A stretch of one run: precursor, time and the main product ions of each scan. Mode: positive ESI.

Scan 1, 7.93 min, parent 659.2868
102.0566 13
128.0805 10
138.0533 10
145.0848 9
146.9826 10
156.1367 9
184.0777 19
204.0854 10
251.2576 9
256.1464 9
261.2268 10
264.2654 10
270.3070 9
296.2982 11
323.1927 9
337.1090 10
338.1245 10
393.1771 9
520.5151 12
582.2440 14
583.2493 12
659.2887 100

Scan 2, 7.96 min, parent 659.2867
111.1214 10
126.0526 11
177.1110 11
184.0758 34
204.0825 12
212.1028 11
233.1015 10
301.1391 11
330.0546 10
330.2207 10
335.1446 11
364.7541 11
369.1867 11
388.1969 11
403.2289 11
403.3925 10
405.2473 10
434.1746 10
502.5013 12
520.5208 11
599.5175 12
659.2891 100

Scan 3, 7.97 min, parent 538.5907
104.1080 13
133.0799 12
136.9301 14
167.0439 16
176.9946 13
223.0984 14
224.0912 15
228.1145 13
264.2589 15
268.2942 12
269.3012 13
282.3156 25
286.3145 19
287.3125 15
337.2039 13
372.3676 15
372.7744 14
373.1343 13
478.3183 20
479.3481 14
520.5698 22
538.5927 100

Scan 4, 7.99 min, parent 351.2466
58.9844 9
95.0918 12
99.0627 8
106.0674 11
111.0775 9
119.0815 10
121.1052 8
125.0003 37
149.0989 13
153.0891 11
184.0713 100
185.0832 12
186.2255 12
235.0938 10
247.9819 8
261.1401 10
264.2675 10
265.2682 8
266.2923 11
278.1363 9
334.1302 8
336.1499 12

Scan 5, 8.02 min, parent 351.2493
95.0832 7
104.1102 7
107.0853 6
109.1065 9
113.0788 7
124.9977 15
127.0298 8
166.0575 7
179.0715 6
184.0726 100
185.0716 14
220.1244 8
223.0896 8
243.2124 8
262.2483 8
264.2636 8
267.1591 8
278.1250 7
280.2974 7
291.1436 7
295.2111 7
303.0845 10

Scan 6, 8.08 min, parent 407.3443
121.0941 12
124.0364 11
133.0856 12
155.0123 12
184.0714 100
195.1211 11
196.1165 15
209.0364 11
221.2228 11
264.2657 46
279.2144 11
297.2595 10
313.2030 11
314.2212 14
319.1384 10
325.2364 11
347.1912 12
347.2171 11
351.2403 12
355.7478 10
361.2815 10
373.2618 11

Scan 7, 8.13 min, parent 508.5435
126.0035 7
181.0293 5
184.0709 5
193.0607 6
219.0197 5
239.1435 5
256.2629 6
257.2643 5
264.2691 11
279.0440 5
284.2935 7
286.3167 5
289.2167 5
304.2206 10
342.1978 6
347.3581 8
354.3658 6
364.2874 5
369.2365 6
420.3400 7
463.3072 5
508.5450 100

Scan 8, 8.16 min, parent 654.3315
95.0871 15
109.1023 13
120.0944 13
124.0859 78
138.0559 40
150.0763 14
203.0841 15
267.1201 13
282.2824 15
366.1360 20
393.0816 25
426.3361 16
437.4157 14
526.1801 15
553.2617 13
578.1442 14
581.2439 100
582.2491 40
637.2988 100
637.3833 13
638.3130 46
639.3056 13

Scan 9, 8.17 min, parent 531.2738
91.0373 4
104.0613 4
107.0873 3
112.0474 4
115.0574 4
117.0812 3
119.0854 100
120.0891 10
129.0542 4
133.0658 14
135.0811 6
135.1171 4
145.1028 4
151.0715 3
157.0984 5
171.1159 4
259.2801 4
263.1289 21
264.1283 7
331.2173 4
493.3149 3
502.5458 3

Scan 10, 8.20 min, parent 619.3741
155.1124 43
199.1065 50
230.0974 57
230.1486 51
249.2261 41
264.2653 68
286.3165 49
292.1551 39
302.0573 40
319.2592 39
329.1955 62
340.2845 40
351.2367 43
360.2086 40
362.2374 52
364.2265 47
365.7494 59
427.1778 56
478.9912 43
508.8040 43
539.9987 100
617.4939 41

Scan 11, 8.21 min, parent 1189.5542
308.1861 7
366.1335 11
449.2859 7
512.2086 8
523.5998 9
533.2770 8
553.2546 100
554.0379 7
554.2573 43
555.2707 15
555.3207 7
557.2759 7
569.2166 10
647.1849 9
659.3108 12
660.2726 7
711.5134 8
728.5666 7
756.5604 7
811.6542 7
860.4951 7
894.3635 7

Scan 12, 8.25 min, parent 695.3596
145.0610 12
165.1150 12
184.0726 100
185.0760 27
186.0707 11
190.0592 14
267.0975 11
328.0716 11
337.2722 12
358.1219 11
361.2699 11
428.3007 13
481.1740 11
555.4291 11
581.2411 39
637.3021 71
638.3055 20
638.4965 12
659.2918 32
662.2977 13
692.3162 32
693.4846 11

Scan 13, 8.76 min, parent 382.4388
109.0962 13
114.0894 12
123.1152 11
124.9993 19
131.0844 10
135.1150 13
146.1020 15
158.9980 12
163.1084 15
184.0711 34
205.1946 13
246.2259 9
264.2697 33
265.2684 10
281.1903 13
297.1991 12
307.3007 9
319.3094 11
320.3368 9
324.3239 11
331.2080 10
382.4353 100

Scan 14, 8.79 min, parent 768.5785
120.9654 5
146.9782 5
184.0724 100
184.1293 3
185.0746 7
187.0813 3
205.0837 4
252.2580 3
264.2664 11
361.2741 4
501.7361 3
520.5015 3
625.5195 7
627.5292 11
628.5355 8
707.4948 4
708.5234 4
709.5120 7
711.5013 6
714.2537 4
730.2379 4
766.5820 4

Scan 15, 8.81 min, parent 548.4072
133.0848 7
135.1267 9
149.1017 7
155.0099 26
208.2072 9
237.1133 7
331.3423 8
347.2884 8
376.3909 100
377.3960 34
379.2860 7
392.3112 8
394.4043 43
395.4060 7
457.3669 8
474.3710 11
479.3319 7
481.2662 7
492.5447 13
530.3956 20
531.3973 8
548.4059 17

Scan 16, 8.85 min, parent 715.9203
126.0548 11
138.0542 13
184.0730 100
185.0734 16
186.0743 18
204.0846 30
282.2946 11
335.1412 13
337.2729 10
366.1350 15
367.1411 14
376.2716 10
454.3018 10
520.5108 13
569.2219 17
575.5032 17
577.5200 29
675.2626 62
675.3762 10
676.2589 15
703.5947 11
712.5272 9

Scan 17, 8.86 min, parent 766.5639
124.9978 3
143.1448 3
146.9851 5
164.0075 4
184.0719 100
185.0761 16
186.0767 15
187.0845 3
188.0893 3
223.2084 2
272.0782 3
508.5524 3
524.5833 3
578.5214 3
580.5255 3
583.4551 3
625.5204 4
626.5227 3
627.5361 3
709.5085 3
723.5001 3
763.6028 6

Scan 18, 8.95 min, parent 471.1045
116.0523 35
118.0490 11
165.1226 9
172.1132 100
174.1096 11
180.1078 11
191.1844 13
196.9499 9
213.0507 8
285.0199 9
286.0478 11
288.0315 15
298.9802 9
305.1261 10
306.1343 9
320.0770 10
350.1611 11
361.1848 27
362.1961 13
427.3097 22
438.1230 8
450.4922 11

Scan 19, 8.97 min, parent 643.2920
133.0663 15
136.0942 15
144.0835 12
169.1911 11
184.0766 16
249.2265 13
255.1931 11
280.1745 12
301.1360 19
309.1190 13
330.8717 11
337.1131 12
346.1960 15
348.3039 11
361.3192 12
375.2006 12
490.0273 11
511.1976 10
583.4107 12
584.4015 11
640.4069 11
643.2938 100

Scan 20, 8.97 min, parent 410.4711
95.0872 8
113.1338 7
143.1045 6
158.1497 6
184.0712 10
186.2245 7
214.2600 6
215.2530 12
235.0452 6
240.1839 8
242.2845 12
246.1917 6
258.0473 7
277.2176 8
279.1273 6
319.1815 6
362.2645 10
368.6794 7
369.3859 6
378.2720 7
408.4636 8
410.4697 100

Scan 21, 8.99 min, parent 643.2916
102.0687 8
104.1072 7
119.0165 7
151.0323 8
168.0605 7
291.2015 7
308.1306 7
309.1329 10
311.3002 8
322.0290 8
335.1741 8
347.2806 7
360.3335 7
362.2719 7
363.3317 8
375.1620 10
401.2916 8
481.3136 7
583.3976 12
584.4329 7
596.4216 7
643.2934 100

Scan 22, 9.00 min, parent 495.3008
121.0637 13
124.0787 17
139.0740 13
164.1178 12
184.0725 13
221.0753 15
249.0664 13
254.2907 17
265.1162 13
268.2959 12
272.2915 14
298.3173 11
363.1958 16
394.4477 16
415.3544 10
420.3037 10
439.3849 11
461.3927 13
480.1063 10
493.2404 11
493.5716 11
495.2996 100

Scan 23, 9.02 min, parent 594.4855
104.1074 100
124.0853 22
125.0013 13
145.0491 16
184.0722 41
186.0791 18
218.1471 12
261.1628 14
263.1358 11
270.3105 11
309.3147 11
311.2862 11
312.3252 17
323.2466 13
337.1933 14
412.2125 17
426.3324 12
449.3286 15
508.5626 12
591.6009 11
592.3835 13
594.4857 62

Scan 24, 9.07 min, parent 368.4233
95.0891 9
109.1066 9
110.0951 7
119.0924 10
128.0784 8
133.0641 7
149.1258 8
151.1499 6
184.0725 9
198.8769 8
213.1157 9
225.1581 7
242.1133 7
243.0266 12
264.1396 7
266.0914 8
320.3440 11
324.3305 17
325.3445 9
352.3491 18
352.3781 8
368.4246 100

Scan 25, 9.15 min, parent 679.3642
149.0216 17
172.9953 15
184.0732 54
185.0783 15
193.0391 17
215.1431 15
216.1495 16
223.0484 23
271.2033 39
279.1126 47
280.1282 17
335.1771 87
397.0763 16
453.1195 21
509.1859 90
510.1863 31
565.2495 51
566.2483 32
621.3085 100
622.3119 42
643.2943 49
643.3824 16

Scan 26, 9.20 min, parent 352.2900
95.0839 3
104.1086 2
109.1014 2
112.1213 2
119.0859 2
124.9994 6
151.1524 1
166.0629 1
184.0724 100
184.1110 2
185.0749 4
185.1206 1
236.2314 2
237.2169 1
240.2641 1
250.1264 1
256.2606 5
264.2675 72
265.2715 11
266.2730 2
282.2782 1
331.3168 1

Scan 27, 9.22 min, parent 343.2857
109.0996 8
110.1035 7
125.0012 17
139.1515 8
153.0697 6
155.1079 8
163.0767 9
184.0738 100
185.0774 16
195.0688 8
209.1893 6
240.2303 16
241.2328 7
255.2949 6
256.2608 6
264.2675 56
265.2731 18
270.2879 10
275.2949 10
340.6558 7
341.2633 10
341.3542 6

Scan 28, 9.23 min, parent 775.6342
109.0755 2
124.9960 3
162.9550 2
164.0062 3
184.0722 100
185.0761 10
185.1346 4
186.0769 3
264.2724 2
385.2739 16
386.2773 6
387.2815 3
390.2728 4
391.2816 3
392.2861 4
631.5676 2
635.5821 3
636.5518 3
665.5356 3
772.6212 4
773.5793 3
775.6339 3

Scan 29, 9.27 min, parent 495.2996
103.0592 3
119.0793 3
137.0652 4
153.1260 3
249.1071 3
254.2821 5
255.2914 4
259.2804 3
261.1884 3
264.2708 3
270.3105 4
272.2914 3
273.2928 4
282.3102 5
287.3201 3
298.3173 3
320.3367 3
362.2000 3
380.4272 4
478.5301 7
479.7491 3
495.2991 100

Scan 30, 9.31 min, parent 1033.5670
184.0738 7
410.4704 19
411.2939 8
411.3748 10
411.4734 11
413.2651 100
413.3118 10
413.4523 9
414.2661 27
415.2696 11
417.3318 10
522.5937 15
523.6069 7
524.5742 7
524.6926 7
621.3084 13
643.2903 51
644.2900 29
645.2912 10
725.5584 15
726.5519 16
760.5860 6

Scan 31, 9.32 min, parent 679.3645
149.0222 15
184.1104 16
185.1395 18
213.1616 15
215.1440 19
216.1483 33
271.2068 56
272.2086 18
279.1122 45
280.1206 18
335.1738 78
336.1844 14
453.1176 18
509.1863 80
510.1924 45
536.4956 18
565.2497 52
566.2458 21
621.3130 100
622.3091 48
642.0634 15
643.2937 100

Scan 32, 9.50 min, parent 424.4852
109.1024 9
120.0814 11
133.1000 11
137.1280 9
163.1489 7
172.1646 10
184.0751 8
194.1506 8
200.2359 10
212.2332 10
221.1905 7
228.2708 8
231.0998 9
231.2146 7
238.1731 10
251.1947 8
270.3071 7
299.1315 10
312.3497 14
350.3620 7
351.0917 10
424.4857 100

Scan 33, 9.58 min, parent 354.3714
95.0872 7
98.9833 12
112.1107 5
123.1196 4
124.9997 27
127.0031 5
135.1206 5
158.1553 4
166.0606 6
167.0654 4
184.0730 100
184.1056 5
185.0758 7
186.0757 7
214.2538 4
256.2649 9
263.7489 5
264.2683 49
265.2677 15
284.2974 11
352.2140 4
354.3721 19

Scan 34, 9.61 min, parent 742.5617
138.0515 3
146.9901 5
164.0058 5
165.0078 3
183.9809 4
184.0727 100
185.0739 11
308.2985 5
339.2866 5
538.5927 3
601.5154 15
602.5178 8
603.5355 15
604.5376 8
605.4830 5
605.5518 12
606.5554 5
666.4907 4
667.4941 4
683.5104 12
726.5481 4
742.5618 9

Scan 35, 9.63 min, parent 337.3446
112.0790 75
123.1173 70
124.1251 62
137.0977 48
147.1128 35
159.0890 34
179.1619 73
184.0697 75
187.1462 61
205.1546 82
213.1000 58
229.1848 100
234.1407 85
251.1096 44
254.1397 65
261.1497 75
290.1337 66
298.0803 54
298.3103 45
311.2544 80
335.2576 45

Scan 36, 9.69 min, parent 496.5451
97.1060 2
139.0764 2
140.1498 2
155.8911 3
210.1823 2
240.2668 5
241.2697 3
244.2711 3
254.2829 8
258.2789 5
268.2967 14
287.3080 3
308.3415 2
310.3226 2
322.3468 2
477.4783 3
478.5333 10
479.4582 4
479.5392 5
480.5490 2
494.5639 7
496.5447 100

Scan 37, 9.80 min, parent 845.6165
117.0919 15
118.0899 8
125.0014 10
184.0717 100
225.2025 10
250.2439 9
264.2595 11
268.2094 9
279.3195 8
304.1858 7
313.7914 7
339.3500 7
340.1781 9
371.3784 10
438.5119 18
520.5164 8
523.5980 9
531.3886 8
575.1890 8
682.6534 7
783.5618 8
787.5991 7

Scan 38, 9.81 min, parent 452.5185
91.0507 6
109.1003 18
137.1292 10
138.1308 9
202.1786 7
228.2708 19
254.2854 8
289.2033 7
302.1301 10
347.3952 7
388.3712 7
401.3829 10
409.1626 9
409.2550 8
409.4642 8
413.2541 14
413.3673 9
414.2731 6
419.3910 7
450.3191 9
450.5005 9
452.5153 100

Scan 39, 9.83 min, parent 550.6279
149.0965 13
156.0945 13
175.1456 13
199.1711 12
219.1463 11
273.1448 11
286.3066 13
312.3250 11
348.2552 10
356.1981 12
363.1780 33
364.1790 22
467.5315 12
490.3788 14
497.2805 20
498.2781 14
508.5426 23
509.5504 17
510.5546 19
547.5905 10
548.4528 20
550.6281 100

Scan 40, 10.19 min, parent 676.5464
104.1111 6
109.1045 6
131.0083 5
184.0718 100
185.0754 5
200.0813 5
262.2470 8
264.2646 5
265.1906 5
266.2827 6
278.2777 5
282.2847 5
286.3034 5
292.2962 10
294.3341 5
311.2604 6
312.2665 5
364.2564 5
401.4031 5
446.5140 5
673.5385 7
674.6303 6

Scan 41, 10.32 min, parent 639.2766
121.1000 8
147.1172 27
159.0777 10
192.9766 6
193.0381 9
213.1614 10
215.1437 35
216.1486 7
223.0496 37
243.1730 7
271.2041 29
272.2043 8
279.1129 100
280.1159 20
281.1310 8
335.1758 29
395.0571 11
396.0598 9
397.0512 6
451.1174 8
528.1548 6
639.2718 12

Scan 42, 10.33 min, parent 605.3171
123.0904 16
124.0850 62
147.1154 23
159.0185 15
211.2355 16
213.1645 16
215.1409 35
216.1494 26
267.1367 16
271.2063 49
279.1142 100
280.1172 25
297.1271 21
335.1748 48
361.1077 16
415.2979 16
417.1920 16
563.6254 18
602.4927 18
602.5865 19
603.4929 26
605.3259 31

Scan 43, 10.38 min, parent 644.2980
133.1010 15
147.0195 11
147.1156 20
166.0964 36
175.0934 17
213.1659 26
215.1411 23
223.0509 31
264.2671 22
271.2024 29
272.2115 17
273.2101 14
279.1136 100
280.1185 39
281.1205 14
282.2833 13
335.1790 23
336.1797 27
340.9904 12
397.0583 17
641.2814 22
644.2994 35

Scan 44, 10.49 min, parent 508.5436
121.0988 15
163.1440 13
224.2341 15
236.2341 100
237.2411 22
239.2423 13
242.2912 16
252.2264 13
254.2415 18
254.2814 20
256.2675 14
258.2861 17
264.2679 64
265.2699 15
282.2857 13
287.1714 29
321.1701 13
342.3235 16
351.1890 15
436.2739 13
469.3756 35
508.5445 67

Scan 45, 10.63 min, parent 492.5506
101.0992 10
107.0484 8
124.0865 8
127.1108 9
162.9949 9
179.0692 9
226.2663 10
236.0950 10
242.2558 8
242.2863 24
244.1127 8
256.2655 8
270.3094 15
311.1393 8
312.3256 8
363.1848 8
402.3720 9
422.2423 8
445.3701 8
474.5087 8
490.5317 30
492.5474 100

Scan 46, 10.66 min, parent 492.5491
124.0886 13
154.1585 12
167.0801 16
221.1345 16
240.2672 14
242.2856 20
243.2912 14
254.2904 31
256.2653 19
268.2985 23
270.3120 21
272.3014 13
282.3082 13
292.2270 13
309.1610 14
402.2920 13
488.1809 13
489.4115 13
489.5390 14
490.3839 15
490.5283 42
492.5484 100

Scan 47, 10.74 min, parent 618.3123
111.1214 7
254.0603 7
262.2472 17
308.2943 11
315.0547 20
316.0590 9
317.0466 11
318.3116 8
325.3189 10
333.0652 36
334.0764 9
335.0651 22
340.3542 7
521.2212 100
521.3207 9
522.2294 26
523.2238 34
524.2210 17
558.5203 10
577.2798 10
616.4896 14
616.5609 28

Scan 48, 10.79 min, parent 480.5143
151.0940 9
159.1146 10
181.1556 9
215.1718 8
226.2457 9
237.2176 11
247.2476 10
255.2095 8
264.2727 9
301.1884 9
308.3372 8
344.9736 9
345.2395 10
383.0044 9
386.3067 10
389.3171 11
426.3703 8
436.4859 10
460.4292 8
464.4861 9
478.5467 11
480.5149 100

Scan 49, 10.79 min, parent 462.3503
98.9878 19
123.1154 18
133.1010 16
137.1377 15
145.0662 18
165.1563 18
173.1289 22
183.0764 18
195.0885 19
201.1601 19
207.2075 16
235.0518 36
242.2833 55
259.9601 16
268.1551 19
291.1182 15
395.4679 24
410.7054 16
417.3266 18
429.2485 21
447.4397 16
462.3508 100

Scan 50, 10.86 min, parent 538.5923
109.1025 7
174.1345 6
187.1166 7
197.1651 9
252.2668 8
270.3206 6
282.3112 10
284.2935 10
286.3098 14
287.3114 9
300.2986 6
311.3146 10
384.1680 7
467.5539 7
481.3141 8
490.4810 6
520.5133 6
520.5807 8
521.5944 7
535.5728 6
536.5977 13
538.5933 100

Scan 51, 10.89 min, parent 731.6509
125.0049 5
125.1351 4
155.1772 4
164.0085 5
174.1477 8
184.0721 100
185.0750 7
234.1564 4
252.2644 4
264.2683 8
291.2019 4
308.2881 4
339.2864 15
340.2888 6
391.2933 4
489.5138 4
586.5742 5
587.5361 5
593.5567 4
593.6197 4
710.5948 4
731.6534 13

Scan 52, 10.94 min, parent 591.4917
96.9216 38
107.0829 32
128.9501 27
155.1196 28
163.0038 35
165.1324 26
184.0746 27
223.1276 27
231.0659 27
301.2263 32
340.3206 26
396.0392 28
405.2985 37
472.4564 27
529.4230 55
531.4688 72
545.5352 26
588.6411 27
589.4473 44
589.4707 64
589.5541 26
591.4914 100

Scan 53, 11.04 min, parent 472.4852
98.1035 11
108.9487 9
116.0702 12
121.1008 10
140.9037 10
154.0744 9
172.1098 11
184.0616 10
203.1380 11
204.0683 12
223.0925 9
226.9482 11
258.2888 9
267.1493 9
286.3059 10
307.0914 13
353.1805 9
373.2428 9
469.5323 21
470.3260 9
470.5377 14
472.4835 100

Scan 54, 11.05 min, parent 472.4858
125.0970 8
148.9872 9
153.0693 8
161.1213 7
172.1158 9
183.0650 10
206.1294 10
209.0710 7
216.0321 7
258.2696 10
281.3099 8
288.1778 7
323.3141 8
359.2170 12
365.1566 8
396.2536 7
427.3052 8
429.3212 7
469.3772 8
469.5084 11
469.5510 10
472.4864 100

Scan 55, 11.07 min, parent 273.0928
98.1052 13
107.0623 14
119.0876 14
124.0849 11
131.0761 12
145.0821 11
148.0864 38
149.0700 13
150.0589 15
158.9697 18
172.0833 13
173.0704 13
189.1099 11
196.0882 10
201.1083 10
204.1076 11
214.1022 15
215.1356 14
222.0984 10
229.1330 14
230.1384 100
231.1244 23

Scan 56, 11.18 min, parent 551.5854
123.0466 18
133.0885 19
148.9895 22
254.2821 47
268.2978 32
269.2975 17
270.2744 14
282.3134 27
284.2803 15
289.1962 14
310.3056 18
347.2132 13
357.1400 16
377.2666 14
491.7968 13
492.5481 100
493.5524 38
506.5661 29
507.5645 31
508.5644 13
549.1379 14
549.6048 15

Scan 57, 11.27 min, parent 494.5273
111.1150 6
114.1315 6
193.0466 6
207.1807 10
219.0546 7
224.2277 6
226.2445 6
228.2343 6
240.2676 17
242.2441 8
254.2805 7
257.2638 6
268.3005 9
282.3140 8
297.3216 7
346.3171 8
351.1653 6
371.6577 7
422.4408 6
491.7259 7
492.5448 90
494.5280 100

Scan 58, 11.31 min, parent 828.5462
107.0619 2
118.0860 1
124.0881 12
125.0699 5
128.9688 1
161.1053 1
163.0954 3
164.0647 2
164.0917 1
164.1167 4
164.9775 1
165.1120 8
166.0969 100
167.1006 11
168.1140 5
168.2052 1
170.1236 1
184.0703 1
226.9488 2
293.1729 1
294.9353 1
685.4637 1

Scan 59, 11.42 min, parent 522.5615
124.1098 3
133.1077 3
139.1093 4
211.1374 3
221.0075 3
240.2704 4
254.2831 3
264.2729 3
266.2793 8
268.2986 3
269.0702 3
270.3131 4
273.1551 4
296.3295 5
312.3255 3
504.5177 3
505.5031 3
506.5759 3
507.5280 6
519.5741 4
520.5774 6
522.5640 100

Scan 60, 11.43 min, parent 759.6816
97.0755 6
105.1198 3
131.0676 4
146.9818 3
179.0664 3
184.0723 100
185.0752 5
207.9949 3
216.9249 3
241.1401 3
480.5648 3
501.3087 3
518.4824 4
663.4491 4
664.4795 5
689.6012 3
689.6534 3
756.6221 3
757.2456 4
757.3605 3
757.6355 11
759.6786 15

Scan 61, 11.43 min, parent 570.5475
120.9894 12
141.1140 12
148.9900 12
150.0984 11
162.0515 12
195.1021 15
201.1035 11
226.9496 12
273.1058 12
283.2593 35
311.2937 100
312.2990 37
331.1504 13
363.2567 12
367.1582 18
376.0755 11
494.5441 12
567.4655 14
567.5139 12
568.4919 14
568.6488 12
570.5432 18

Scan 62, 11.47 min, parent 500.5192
159.1193 10
162.9967 12
177.0848 10
197.0729 9
226.9560 9
231.1000 9
236.0185 11
243.2406 10
244.2959 9
248.2045 10
251.0280 9
315.1316 14
315.2022 9
378.2257 10
385.3844 9
403.1537 12
466.0976 10
497.5697 31
498.2554 11
498.4984 9
498.5790 10
500.5196 100

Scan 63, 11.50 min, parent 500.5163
95.0561 8
98.1094 9
136.9628 8
177.0741 8
181.0856 7
213.1088 8
230.2423 9
233.0774 9
242.8468 8
267.1202 8
305.1021 8
311.1388 8
320.1626 8
390.3562 8
406.6614 8
457.3492 9
460.1593 7
497.5738 53
497.6562 7
498.4492 8
498.5720 14
500.5172 100

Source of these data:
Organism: Homo sapiens
MS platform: maXis
Run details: clinical group: cystic fibrosis; material: cystic fibrosis sputum; treatment: uncultured sputum
Title: WinCF pH Experiment Dec 2015
Accession: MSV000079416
